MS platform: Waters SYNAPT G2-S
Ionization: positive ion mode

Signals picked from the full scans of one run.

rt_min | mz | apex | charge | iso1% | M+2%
3.53 | 273.075 | 1.1e4 | 1 | 16 | -
3.53 | 449.106 | 5.0e3 | 1 | 25 | -
3.58 | 257.080 | 2.6e3 | - | - | -
3.65 | 180.100 | 7.6e3 | 1 | 12 | -
3.65 | 447.091 | 4.5e3 | 1 | 22 | -
3.65 | 271.059 | 3.9e3 | 1 | 17 | -
3.67 | 158.117 | 5.2e5 | 1 | 6 | 1
3.67 | 196.073 | 6.4e3 | 1 | 12 | 14
3.67 | 315.227 | 3.7e3 | - | - | -
3.70 | 165.102 | 1.4e4 | 1 | 11 | 2
3.74 | 110.060 | 4.4e3 | 1 | 10 | -
3.82 | 282.119 | 8.3e3 | 1 | 15 | -
3.82 | 257.080 | 4.2e3 | 1 | 22 | -
3.83 | 150.077 | 1.1e4 | 1 | 8 | -
3.83 | 132.102 | 7.6e3 | 1 | 10 | -
3.85 | 120.081 | 5.8e3 | 1 | 11 | -
3.88 | 160.039 | 3.9e3 | 1 | 12 | -
3.88 | 188.034 | 3.3e3 | 1 | 12 | -
3.90 | 206.045 | 1.8e4 | 1 | 13 | 2
3.94 | 301.212 | 7.7e3 | 1 | 17 | -
3.97 | 166.084 | 9.4e3 | 1 | 10 | -
3.99 | 182.058 | 1.2e4 | 1 | 9 | 10
4.02 | 285.075 | 6.0e3 | 1 | 20 | -
4.02 | 461.107 | 4.1e3 | 1 | 30 | 5
4.04 | 146.107 | 4.3e3 | - | - | -
4.04 | 179.118 | 2.6e3 | 1 | 16 | -
4.07 | 118.086 | 5.1e4 | - | - | -
4.07 | 431.096 | 2.3e4 | 1 | 20 | 4
4.07 | 255.065 | 2.0e4 | 1 | 14 | 2
4.07 | 287.196 | 1.9e4 | 1 | 16 | 3
4.07 | 261.181 | 3.1e3 | 1 | 19 | -
4.08 | 202.118 | 5.8e3 | 1 | 14 | -
4.08 | 152.057 | 3.3e3 | 1 | 8 | -
4.12 | 144.102 | 9.5e5 | 1 | 6 | -
4.12 | 119.089 | 3.1e3 | 1 | 14 | -
4.15 | 202.107 | 3.2e3 | 1 | 13 | -
4.15 | 162.054 | 3.1e3 | 1 | 18 | -
4.19 | 220.117 | 6.8e3 | 1 | 14 | -
4.19 | 271.059 | 2.9e3 | 1 | 16 | -
4.19 | 171.076 | 2.6e3 | 1 | 10 | -
4.22 | 148.133 | 1.5e4 | - | - | -
4.26 | 126.022 | 3.9e4 | 1 | 3 | 6
4.26 | 501.064 | 1.9e4 | 1 | 13 | 18
4.26 | 376.050 | 1.5e4 | 1 | 11 | 13
4.26 | 626.078 | 1.5e4 | 1 | 22 | 23
4.26 | 751.092 | 1.4e4 | 1 | 37 | 27
4.26 | 108.011 | 5.4e3 | - | - | -
4.27 | 104.107 | 1.9e4 | 1 | 7 | -
4.27 | 251.036 | 1.6e4 | 1 | 6 | 10
4.27 | 257.080 | 9.3e3 | 1 | 13 | -
4.27 | 688.584 | 3.8e3 | 2 | 45 | -
4.27 | 813.598 | 3.6e3 | 1 | 78 | 21
4.27 | 773.074 | 3.0e3 | 1 | 26 | 31
4.27 | 689.583 | 2.8e3 | 1 | 25 | -
4.29 | 273.075 | 1.0e4 | 1 | 18 | 4
4.29 | 330.059 | 3.0e3 | 1 | 15 | -
4.31 | 195.112 | 6.4e4 | 1 | 10 | -
4.31 | 126.091 | 1.7e4 | 1 | 8 | -
4.31 | 340.101 | 4.6e3 | 1 | 15 | 5
4.31 | 116.107 | 4.2e3 | - | - | -
4.31 | 165.102 | 4.1e3 | - | - | -
4.34 | 175.122 | 4.7e3 | - | - | -
4.35 | 179.004 | 3.1e3 | - | - | -
4.35 | 171.149 | 3.1e3 | - | - | -
4.37 | 144.101 | 4.3e4 | 1 | 8 | -
4.39 | 332.330 | 3.6e4 | 1 | 22 | 3
4.39 | 140.070 | 3.0e4 | 1 | 7 | 1
4.39 | 209.128 | 4.3e3 | - | - | -
4.40 | 137.071 | 3.0e5 | 1 | 6 | -
4.44 | 360.361 | 2.3e4 | 1 | 25 | 4
4.44 | 220.143 | 4.6e3 | 1 | 17 | -
4.44 | 191.118 | 3.8e3 | - | - | -
4.46 | 211.107 | 9.4e3 | - | - | -
4.46 | 158.117 | 5.1e3 | 1 | 11 | -
4.47 | 132.101 | 4.7e4 | 1 | 7 | -
4.47 | 114.091 | 3.1e3 | - | - | -
4.49 | 346.221 | 3.8e3 | 1 | 16 | -
4.49 | 304.299 | 3.4e3 | - | - | -
4.52 | 325.051 | 3.9e3 | 1 | 14 | -
4.54 | 142.122 | 2.3e4 | 1 | 10 | -
4.54 | 230.185 | 8.4e3 | - | - | -
4.54 | 260.148 | 2.9e3 | 1 | 17 | -
4.56 | 109.076 | 1.3e4 | 1 | 8 | -
4.56 | 126.102 | 6.0e3 | - | - | -
4.58 | 160.096 | 4.8e3 | 1 | 10 | -
4.60 | 138.054 | 3.2e5 | 1 | 6 | -
4.60 | 229.154 | 1.8e4 | 1 | 11 | -
4.60 | 127.038 | 1.5e4 | 1 | 8 | 2
4.60 | 303.070 | 3.1e3 | - | - | -
4.62 | 209.128 | 4.2e3 | - | - | -
4.64 | 176.010 | 1.9e4 | 1 | 7 | 6
4.64 | 132.021 | 9.4e3 | - | - | -
4.64 | 341.025 | 4.6e3 | 1 | 14 | 7
4.64 | 444.160 | 3.1e3 | 1 | 22 | 12
4.64 | 182.057 | 3.1e3 | - | - | -
4.67 | 378.980 | 1.7e4 | 1 | 12 | 15
4.67 | 201.933 | 8.8e3 | - | - | -
4.67 | 225.969 | 4.4e3 | 1 | 10 | 23
4.67 | 176.875 | 3.2e3 | - | - | -
4.69 | 122.071 | 1.3e4 | 1 | 7 | -
4.69 | 144.047 | 1.0e4 | 1 | 7 | -
4.69 | 265.110 | 5.0e3 | 1 | 14 | 60
4.69 | 715.851 | 3.2e3 | 1 | 23 | 64
4.71 | 691.814 | 9.1e3 | 1 | 15 | 69
4.71 | 593.838 | 5.0e3 | 1 | 11 | 60
4.72 | 482.116 | 3.9e3 | 1 | 22 | 15
4.84 | 136.940 | 1.7e5 | 1 | 2 | 11
4.87 | 234.916 | 2.0e5 | 1 | 3 | 17
4.87 | 724.798 | 3.8e4 | 1 | 13 | 56
4.87 | 826.772 | 1.0e4 | 1 | 16 | 17
4.89 | 528.845 | 3.7e5 | 1 | 7 | 41
4.89 | 626.821 | 3.1e5 | 1 | 9 | 48
4.89 | 332.893 | 2.9e5 | 1 | 4 | 25
4.89 | 430.869 | 1.0e5 | 1 | 6 | 30
4.89 | 822.775 | 6.3e4 | 1 | 13 | 63
4.89 | 630.818 | 2.7e4 | 1 | 10 | 10
4.89 | 532.842 | 2.1e4 | 1 | 9 | 9
4.89 | 336.889 | 6.3e3 | 1 | 7 | -
4.89 | 728.795 | 4.9e3 | 1 | 15 | 21
4.89 | 434.865 | 4.2e3 | 1 | 10 | 8
4.94 | 397.885 | 4.5e3 | 1 | 9 | 39
4.94 | 495.861 | 4.2e3 | 1 | 12 | -
4.96 | 299.909 | 7.0e3 | - | - | -
4.96 | 176.875 | 3.4e3 | - | - | -
4.98 | 201.933 | 1.8e4 | 1 | 3 | 18
4.99 | 198.052 | 7.4e3 | 1 | 10 | 9
5.03 | 332.330 | 2.1e4 | 1 | 25 | 4
5.04 | 239.138 | 2.7e3 | 1 | 16 | -
5.06 | 364.902 | 8.8e3 | 1 | 6 | 32
5.08 | 360.361 | 1.4e4 | 1 | 25 | 5
5.08 | 257.079 | 4.1e3 | 1 | 14 | -
5.08 | 471.065 | 2.8e3 | 1 | 23 | -
5.10 | 204.122 | 1.7e4 | 1 | 9 | 1
5.10 | 229.154 | 3.3e3 | 1 | 15 | -
5.11 | 174.123 | 3.7e4 | 1 | 9 | 1
5.14 | 230.124 | 1.0e4 | 1 | 10 | -
5.14 | 273.075 | 4.9e3 | 1 | 19 | -
5.14 | 188.102 | 4.6e3 | 1 | 6 | -
5.16 | 126.021 | 9.6e3 | 1 | 4 | 6
5.21 | 355.261 | 3.6e3 | 1 | 14 | -
5.24 | 332.330 | 1.9e4 | - | - | -
5.24 | 360.361 | 1.2e4 | 1 | 26 | 3
5.24 | 211.068 | 2.8e3 | - | - | -
5.26 | 233.050 | 7.3e3 | 1 | 9 | -
5.26 | 202.968 | 4.3e3 | - | - | -
5.28 | 284.971 | 8.5e3 | 1 | 7 | 7
5.28 | 530.978 | 8.1e3 | 1 | 9 | -
5.28 | 448.976 | 6.8e3 | 1 | 13 | -
5.28 | 694.983 | 5.1e3 | 1 | 18 | -
5.28 | 612.980 | 4.2e3 | 1 | 14 | -
5.30 | 776.986 | 4.3e3 | 1 | 21 | 12
5.35 | 843.016 | 1.6e5 | 1 | 17 | 4
5.35 | 802.013 | 7.0e3 | 1 | 19 | -
5.35 | 843.517 | 4.5e3 | 1 | 18 | -
5.35 | 666.065 | 3.6e3 | 1 | 20 | -
5.35 | 748.068 | 3.4e3 | 1 | 24 | -
5.35 | 502.059 | 3.3e3 | 1 | 16 | -
5.35 | 830.071 | 3.2e3 | 1 | 27 | -
5.35 | 802.514 | 3.1e3 | 1 | 13 | -
5.36 | 515.004 | 2.9e5 | 1 | 9 | 2
5.36 | 268.997 | 2.7e5 | 1 | 4 | 1
5.36 | 186.995 | 2.2e5 | 1 | 3 | 1
5.36 | 433.002 | 2.1e5 | 1 | 8 | 2
5.36 | 104.992 | 1.6e5 | 1 | 2 | -
5.36 | 679.010 | 1.3e5 | 1 | 12 | 3
5.36 | 761.012 | 1.3e5 | 1 | 15 | 3
5.36 | 597.007 | 1.1e5 | 1 | 11 | 3
5.36 | 351.000 | 2.5e4 | 1 | 7 | 2
5.36 | 174.049 | 1.1e4 | 1 | 8 | -
5.36 | 338.055 | 9.4e3 | 1 | 11 | -
5.36 | 584.062 | 6.9e3 | 1 | 15 | -
5.38 | 834.509 | 4.0e3 | 1 | 18 | -
5.41 | 579.998 | 9.9e4 | 1 | 11 | 5
5.41 | 333.990 | 8.2e4 | 1 | 5 | 4
5.41 | 169.985 | 8.1e4 | - | - | -
5.41 | 497.995 | 4.2e4 | 1 | 8 | 6
5.41 | 826.006 | 3.8e4 | 1 | 18 | 8
5.41 | 662.000 | 3.5e4 | 1 | 14 | 7
5.41 | 644.991 | 3.3e4 | - | - | -
5.41 | 251.988 | 3.2e4 | 1 | 5 | -
5.41 | 744.003 | 3.2e4 | 1 | 15 | -
5.41 | 415.993 | 1.6e4 | 1 | 10 | -
5.41 | 808.997 | 1.2e4 | 1 | 20 | 13
5.41 | 171.981 | 2.6e3 | - | - | -
5.43 | 321.114 | 3.9e3 | 1 | 14 | -
5.44 | 428.187 | 6.2e3 | 1 | 23 | -
5.44 | 450.168 | 4.4e3 | 1 | 27 | -
5.44 | 702.971 | 3.7e3 | 1 | 14 | -
5.44 | 784.973 | 3.6e3 | - | - | -
5.44 | 620.968 | 3.0e3 | - | - | -
5.46 | 195.023 | 3.0e3 | - | - | -
5.46 | 128.953 | 2.8e3 | - | - | -
5.48 | 277.088 | 8.7e3 | 1 | 9 | -
5.48 | 233.050 | 8.4e3 | 1 | 8 | -
5.51 | 180.990 | 2.9e3 | - | - | -
5.53 | 192.023 | 3.3e3 | - | - | -
5.62 | 204.134 | 7.0e3 | 1 | 13 | -
5.63 | 255.133 | 6.0e3 | 1 | 14 | -
5.63 | 411.160 | 3.5e3 | 1 | 21 | -
5.68 | 325.052 | 2.8e4 | 1 | 12 | 3
5.68 | 363.008 | 1.1e4 | 1 | 13 | 4
5.68 | 347.034 | 1.0e4 | 1 | 15 | 3
5.68 | 303.070 | 8.5e3 | 1 | 14 | -
5.68 | 149.021 | 7.2e3 | 1 | 5 | -
5.70 | 127.039 | 4.3e4 | 1 | 6 | -
5.70 | 341.026 | 7.2e3 | 1 | 13 | 7
5.71 | 123.055 | 3.2e3 | 1 | 7 | -
5.73 | 311.159 | 1.4e4 | 1 | 17 | 2
5.73 | 270.180 | 4.9e3 | 1 | 15 | -
5.73 | 285.155 | 4.9e3 | 1 | 19 | -
5.76 | 240.123 | 2.9e3 | 1 | 14 | -
5.83 | 271.140 | 2.7e4 | 1 | 13 | 2
5.83 | 245.160 | 9.3e3 | 1 | 15 | -
5.83 | 211.069 | 7.2e3 | 1 | 11 | -
5.83 | 130.050 | 2.9e3 | - | - | -
5.87 | 198.087 | 4.8e3 | 1 | 11 | -
5.88 | 110.071 | 2.8e3 | - | - | -
5.90 | 165.063 | 6.0e3 | 1 | 9 | -
5.90 | 101.071 | 2.7e3 | - | - | -
5.92 | 143.081 | 1.7e5 | 1 | 6 | 1
5.92 | 240.053 | 3.3e3 | 1 | 9 | -
5.95 | 207.113 | 1.9e4 | 1 | 13 | -
5.95 | 281.149 | 3.5e3 | 1 | 15 | -
5.95 | 215.139 | 2.9e3 | 1 | 13 | -
5.96 | 160.108 | 7.1e3 | 1 | 11 | -
5.98 | 241.154 | 8.7e3 | - | - | -
6.00 | 229.154 | 1.4e4 | 1 | 15 | -
6.02 | 338.086 | 3.5e4 | 1 | 16 | 3
6.02 | 162.055 | 1.5e4 | 1 | 9 | -
6.02 | 223.108 | 3.2e3 | 1 | 13 | -
6.02 | 285.155 | 3.1e3 | - | - | -
6.02 | 360.067 | 2.7e3 | 1 | 19 | -
6.03 | 240.095 | 2.9e3 | 1 | 9 | -
6.30 | 162.113 | 2.9e5 | 1 | 6 | 1
6.30 | 103.039 | 1.7e4 | 1 | 6 | -
6.30 | 102.091 | 4.2e3 | - | - | -
6.35 | 132.077 | 8.8e4 | 1 | 5 | -
6.44 | 124.087 | 6.3e3 | - | - | -
6.44 | 168.051 | 5.4e3 | 1 | 10 | -
6.44 | 241.154 | 5.1e3 | - | - | -
6.48 | 290.149 | 2.9e3 | 1 | 19 | -
6.48 | 190.143 | 2.8e3 | 1 | 13 | -
6.50 | 144.102 | 3.6e3 | 1 | 12 | -
6.52 | 447.091 | 2.7e3 | 1 | 26 | -
6.54 | 297.144 | 1.1e6 | 1 | 12 | 1
6.54 | 192.101 | 2.6e4 | 1 | 13 | -
6.54 | 253.154 | 1.0e4 | 1 | 16 | -
6.54 | 255.134 | 8.3e3 | 1 | 12 | -
6.54 | 210.112 | 6.8e3 | 1 | 13 | -
6.54 | 194.117 | 3.8e3 | 1 | 13 | -
6.54 | 279.133 | 2.9e3 | 1 | 17 | -
6.54 | 164.070 | 2.7e3 | 1 | 10 | -
6.62 | 146.092 | 5.4e4 | 1 | 6 | 1
6.62 | 344.206 | 3.8e3 | 1 | 23 | -
6.62 | 592.297 | 2.7e3 | 1 | 32 | -
6.64 | 129.066 | 4.5e3 | 1 | 12 | -
6.64 | 128.082 | 3.4e3 | - | - | -
6.64 | 432.085 | 3.2e3 | 1 | 14 | 8
6.66 | 448.059 | 3.5e3 | - | - | -
6.69 | 226.107 | 1.5e4 | 1 | 14 | -
6.71 | 365.104 | 4.0e4 | 1 | 12 | 3
6.71 | 381.078 | 2.3e4 | 1 | 13 | 9
6.71 | 176.103 | 1.1e4 | 1 | 8 | -
6.71 | 145.049 | 4.6e3 | - | - | -
6.71 | 127.039 | 4.3e3 | - | - | -
6.71 | 216.123 | 2.8e3 | - | - | -
6.72 | 229.154 | 8.8e4 | 1 | 10 | -
6.72 | 270.064 | 9.3e3 | - | - | -
6.72 | 252.053 | 3.8e3 | 1 | 13 | -
6.79 | 301.151 | 8.3e3 | 1 | 16 | 6
6.82 | 295.129 | 6.8e3 | 1 | 16 | -
6.82 | 284.172 | 6.6e3 | 1 | 16 | -
6.82 | 313.139 | 5.2e3 | 1 | 15 | -
6.86 | 448.060 | 6.9e3 | - | - | -
6.86 | 410.104 | 4.6e3 | 1 | 18 | -
6.86 | 335.072 | 4.6e3 | 1 | 15 | -
6.86 | 432.086 | 4.6e3 | 1 | 19 | 12
6.87 | 231.170 | 2.9e4 | 1 | 11 | 1
6.89 | 160.108 | 4.6e3 | 1 | 12 | -
6.91 | 217.129 | 4.2e4 | 1 | 9 | -
6.91 | 127.050 | 6.9e3 | 1 | 5 | -
6.91 | 200.103 | 2.9e3 | 1 | 14 | -
6.92 | 259.092 | 4.6e3 | 1 | 15 | -
6.94 | 171.113 | 3.1e3 | 1 | 12 | -
6.96 | 345.092 | 3.5e3 | 1 | 14 | -
6.98 | 146.118 | 2.1e4 | 1 | 7 | -
6.98 | 526.175 | 2.7e3 | 1 | 20 | -
7.02 | 350.101 | 3.0e3 | - | - | -
7.04 | 176.128 | 7.5e3 | 1 | 11 | -
7.04 | 169.061 | 6.7e3 | 1 | 8 | -
7.06 | 288.228 | 7.4e3 | 1 | 15 | -
7.07 | 203.139 | 6.1e3 | 1 | 14 | -
7.07 | 130.050 | 2.8e3 | - | - | -
7.14 | 160.133 | 1.3e5 | 1 | 7 | 1
7.14 | 101.060 | 1.1e4 | 1 | 6 | -
7.14 | 281.149 | 8.4e3 | 1 | 17 | -
7.14 | 340.186 | 3.4e3 | 1 | 23 | -
7.14 | 407.184 | 2.9e3 | 1 | 23 | -
7.18 | 170.092 | 1.6e4 | 1 | 9 | -
7.18 | 252.144 | 3.1e3 | - | - | -
7.19 | 294.144 | 7.9e3 | 1 | 16 | -
7.21 | 259.165 | 4.2e3 | 1 | 21 | -
7.21 | 296.159 | 2.7e3 | - | - | -
7.24 | 217.155 | 2.9e4 | 1 | 10 | -
7.31 | 258.110 | 2.1e4 | 1 | 10 | -
7.31 | 104.107 | 8.2e3 | 1 | 5 | -
7.36 | 274.092 | 4.0e3 | 1 | 16 | -
7.38 | 281.149 | 9.2e3 | 1 | 18 | -
7.38 | 189.123 | 8.9e3 | 1 | 11 | -
7.38 | 168.077 | 5.8e3 | 1 | 8 | -
7.39 | 129.102 | 3.6e3 | 1 | 10 | -
7.39 | 316.175 | 3.4e3 | 1 | 23 | -
7.41 | 311.160 | 4.3e3 | 1 | 20 | -
7.41 | 393.169 | 2.6e3 | - | - | -
7.43 | 342.154 | 6.9e3 | 1 | 17 | -
7.44 | 126.091 | 3.9e3 | 1 | 14 | -
7.46 | 267.134 | 1.8e6 | 1 | 12 | 1
7.46 | 172.097 | 7.0e3 | - | - | -
7.46 | 130.086 | 6.6e3 | 1 | 10 | -
7.46 | 533.260 | 3.3e3 | 1 | 24 | -
7.46 | 225.123 | 3.2e3 | 1 | 17 | -
7.48 | 223.144 | 4.3e3 | 1 | 14 | -
7.51 | 365.105 | 1.9e4 | 1 | 12 | 4
7.53 | 381.079 | 1.4e4 | 1 | 15 | 10
7.53 | 318.191 | 1.4e4 | 1 | 14 | 2
7.56 | 266.160 | 1.9e4 | - | - | -
7.56 | 353.134 | 3.5e3 | 1 | 16 | -
7.58 | 124.087 | 2.7e3 | 1 | 10 | -
7.59 | 297.144 | 1.2e5 | 1 | 13 | 2
7.59 | 170.092 | 2.8e3 | 1 | 9 | -
7.61 | 229.119 | 3.0e4 | 1 | 10 | -
7.61 | 132.066 | 3.1e3 | - | - | -
7.63 | 182.081 | 3.6e4 | 1 | 10 | -
7.64 | 262.128 | 5.3e3 | 1 | 11 | 25
7.64 | 229.131 | 3.6e3 | 1 | 22 | -
7.66 | 679.386 | 5.1e3 | 2 | 76 | -
7.70 | 196.097 | 1.7e4 | 1 | 12 | -
7.70 | 156.102 | 4.7e3 | 1 | 11 | -
7.73 | 304.176 | 4.2e4 | 1 | 13 | 2
7.76 | 422.144 | 6.1e3 | 1 | 25 | -
7.76 | 226.107 | 5.4e3 | - | - | -
7.78 | 392.133 | 1.8e4 | 1 | 18 | 4
7.78 | 334.186 | 6.2e3 | 1 | 18 | -
7.80 | 361.171 | 2.7e3 | 1 | 26 | -
7.84 | 382.077 | 1.8e4 | 1 | 16 | 3
7.84 | 289.150 | 8.5e3 | - | - | -
7.84 | 283.042 | 4.9e3 | - | - | -
7.88 | 256.082 | 3.0e3 | 1 | 23 | -
7.93 | 328.139 | 2.8e3 | 1 | 19 | -
7.96 | 334.186 | 7.2e3 | - | - | -
7.96 | 266.124 | 4.3e3 | - | - | -
7.96 | 189.087 | 3.5e3 | - | - | -
7.98 | 382.077 | 2.2e4 | 1 | 18 | 3
7.98 | 206.045 | 1.2e4 | 1 | 10 | -
8.00 | 305.077 | 3.3e3 | - | - | -
8.02 | 343.161 | 3.0e3 | 1 | 22 | -
8.05 | 248.113 | 1.9e4 | 1 | 13 | -
8.05 | 332.171 | 3.2e3 | 1 | 30 | -
8.07 | 241.130 | 1.5e4 | 1 | 11 | -
8.10 | 286.140 | 1.4e4 | - | - | -
8.11 | 212.053 | 5.6e3 | 1 | 7 | -
8.11 | 130.050 | 5.2e3 | 1 | 6 | -
8.11 | 622.843 | 2.7e3 | 2 | 61 | -
8.13 | 437.238 | 2.6e3 | 1 | 27 | -
8.15 | 290.159 | 5.9e4 | 1 | 13 | 2
8.15 | 138.091 | 3.6e3 | 1 | 12 | -
8.16 | 314.123 | 1.1e4 | 1 | 22 | 4
8.16 | 121.065 | 3.6e3 | 1 | 13 | -
8.16 | 231.098 | 2.7e3 | - | - | -
8.18 | 241.049 | 2.7e3 | - | - | -
8.20 | 255.134 | 7.9e4 | 1 | 11 | 2
8.20 | 210.113 | 7.0e3 | 1 | 14 | -
8.22 | 284.043 | 1.5e4 | 1 | 11 | 7
8.22 | 266.033 | 7.3e3 | 1 | 11 | 5
8.22 | 302.054 | 5.4e3 | 1 | 9 | -
8.22 | 192.102 | 3.0e3 | 1 | 12 | -
8.28 | 276.144 | 7.8e4 | 1 | 11 | 2
8.28 | 175.071 | 9.1e3 | - | - | -
8.28 | 356.134 | 5.1e3 | 1 | 21 | -
8.28 | 157.061 | 3.1e3 | - | - | -
8.30 | 262.129 | 2.7e4 | 1 | 13 | -
8.30 | 227.113 | 4.9e3 | 1 | 12 | -
8.30 | 298.122 | 3.2e3 | - | - | -
8.34 | 259.140 | 3.0e3 | - | - | -
8.36 | 334.186 | 5.6e3 | 1 | 16 | -
8.36 | 622.844 | 3.7e3 | 2 | 70 | -
8.42 | 176.067 | 5.4e3 | - | - | -
8.42 | 252.072 | 4.4e3 | 1 | 13 | -
8.42 | 527.157 | 2.8e3 | 1 | 17 | -
8.45 | 259.129 | 1.6e4 | 1 | 12 | -
8.45 | 213.123 | 7.5e3 | 1 | 13 | -
8.45 | 178.071 | 5.4e3 | 1 | 8 | -
8.47 | 114.055 | 4.4e3 | - | - | -
8.47 | 160.060 | 3.2e3 | - | - | -
8.48 | 453.124 | 2.6e4 | 1 | 18 | 4
8.48 | 303.155 | 6.0e3 | - | - | -
8.48 | 178.951 | 4.5e3 | - | - | -
8.50 | 277.093 | 4.1e3 | 1 | 15 | 15
8.52 | 365.173 | 3.2e4 | 1 | 17 | 7
8.54 | 165.055 | 3.2e3 | - | - | -
